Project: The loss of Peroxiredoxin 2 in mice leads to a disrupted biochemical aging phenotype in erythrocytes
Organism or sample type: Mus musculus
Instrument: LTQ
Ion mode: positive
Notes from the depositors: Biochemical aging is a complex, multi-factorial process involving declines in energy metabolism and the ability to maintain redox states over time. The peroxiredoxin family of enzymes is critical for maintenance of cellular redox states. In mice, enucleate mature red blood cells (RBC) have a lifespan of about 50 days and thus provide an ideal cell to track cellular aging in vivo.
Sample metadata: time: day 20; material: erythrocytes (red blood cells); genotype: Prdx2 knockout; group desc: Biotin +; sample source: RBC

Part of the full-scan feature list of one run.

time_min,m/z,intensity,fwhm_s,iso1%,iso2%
1.93,475.1,1.7e4,2,33,13
1.93,236.1,9.5e3,13,-,-
1.95,411.8,1.8e4,11,-,-
1.96,436.1,5.0e4,2,17,10
1.97,410.9,2.1e4,6,-,-
1.97,385.2,9.1e3,6,42,-
1.98,209.1,2.9e4,18,-,-
1.98,226.1,2.4e4,2,-,-
1.98,231.0,2.1e4,19,-,-
1.98,246.0,1.5e4,3,-,-
1.98,120.1,1.0e4,15,-,-
1.99,408.9,9.2e3,9,-,-
1.99,216.2,2.0e4,5,-,-
2.00,286.1,1.3e4,3,-,-
2.02,244.1,1.0e4,20,-,-
2.02,422.0,9.4e3,4,44,-
2.02,316.1,2.9e4,2,29,-
2.02,278.3,1.4e4,11,-,-
2.03,354.2,8.8e3,4,-,-
2.05,142.2,9.3e3,42,-,-
2.06,445.1,4.6e4,2,19,14
2.07,162.1,2.4e4,21,-,-
2.07,410.4,1.2e4,4,-,-
2.07,422.1,9.0e3,3,-,-
2.08,293.2,1.4e4,2,-,-
2.08,412.1,1.4e4,4,-,-
2.09,394.4,4.2e4,6,-,-
2.10,255.1,2.0e4,2,-,-
2.10,230.0,1.5e4,3,-,-
2.10,235.1,1.5e4,20,-,-
2.11,229.0,4.6e4,2,-,-
2.11,392.1,1.2e4,4,-,-
2.13,279.9,5.6e4,3,-,-
2.13,221.1,1.1e4,19,-,-
2.14,122.2,1.3e4,20,-,-
2.14,402.4,1.1e4,2,-,-
2.15,140.2,9.2e3,39,-,-
2.16,462.2,1.3e4,3,38,-
2.17,259.8,1.8e4,4,-,-
2.19,208.1,1.9e4,20,-,-
2.19,128.2,1.4e4,21,-,-
2.19,410.0,1.1e4,9,-,-
2.19,383.5,9.7e3,2,-,-
2.19,329.2,1.4e4,7,-,-
2.19,156.2,9.7e3,8,-,-
2.20,300.2,4.1e4,2,20,15
2.21,232.1,3.0e4,3,-,-
2.22,837.6,3.4e4,1,-,-
2.22,603.9,2.1e4,2,49,-
2.22,425.9,1.6e4,2,-,-
2.22,371.1,1.6e4,2,-,-
2.22,294.0,1.6e4,2,-,-
2.22,308.1,1.1e4,4,-,-
2.22,389.2,1.0e4,2,-,-
2.22,345.0,9.2e3,4,-,-
2.22,309.0,3.0e4,2,-,-
2.22,517.8,2.4e4,2,-,-
2.22,340.1,2.2e4,3,32,29
2.22,312.1,1.7e4,3,-,-
2.22,318.1,1.6e4,2,-,-
2.22,375.2,1.5e4,2,-,-
2.22,339.1,1.5e4,3,-,-
2.22,409.2,1.4e4,1,-,-
2.22,681.1,1.3e4,1,-,-
2.22,310.1,1.3e4,2,-,-
2.22,343.8,1.2e4,2,-,-
2.22,599.9,1.1e4,2,-,-
2.22,521.8,9.2e3,2,-,-
2.22,355.0,9.1e3,2,-,-
2.23,316.0,1.5e4,2,-,-
2.25,205.1,6.2e4,3,-,-
2.25,298.1,3.6e4,2,-,-
2.25,261.0,1.0e4,5,-,-
2.27,445.1,4.3e4,2,22,-
2.27,270.1,3.3e4,2,-,-
2.27,162.1,2.4e4,23,-,-
2.27,410.6,1.6e4,4,-,-
2.27,385.1,1.1e4,3,-,-
2.28,164.0,5.6e4,22,-,-
2.28,176.0,2.4e4,22,-,-
2.29,245.1,2.7e4,5,-,-
2.30,244.0,3.6e4,2,-,-
2.30,239.2,2.1e4,9,-,-
2.30,223.1,4.0e4,31,-,-
2.30,148.2,3.4e4,22,-,-
2.34,445.1,4.9e4,2,-,-
2.34,165.0,3.0e4,23,-,-
2.34,323.3,1.0e4,20,-,-
2.34,246.1,1.7e4,7,-,-
2.37,194.1,3.1e4,12,-,-
2.37,122.3,1.6e4,22,-,-
2.39,120.2,1.1e4,22,-,-
2.40,259.9,1.4e4,21,-,-
2.40,278.3,1.4e4,16,-,-
2.40,445.1,3.9e4,4,27,15
2.41,172.2,3.4e4,22,-,-
2.41,533.1,1.1e4,2,-,-
2.42,121.1,5.6e4,21,-,-
2.42,236.0,1.0e4,12,-,-
2.44,409.1,1.2e4,8,-,-
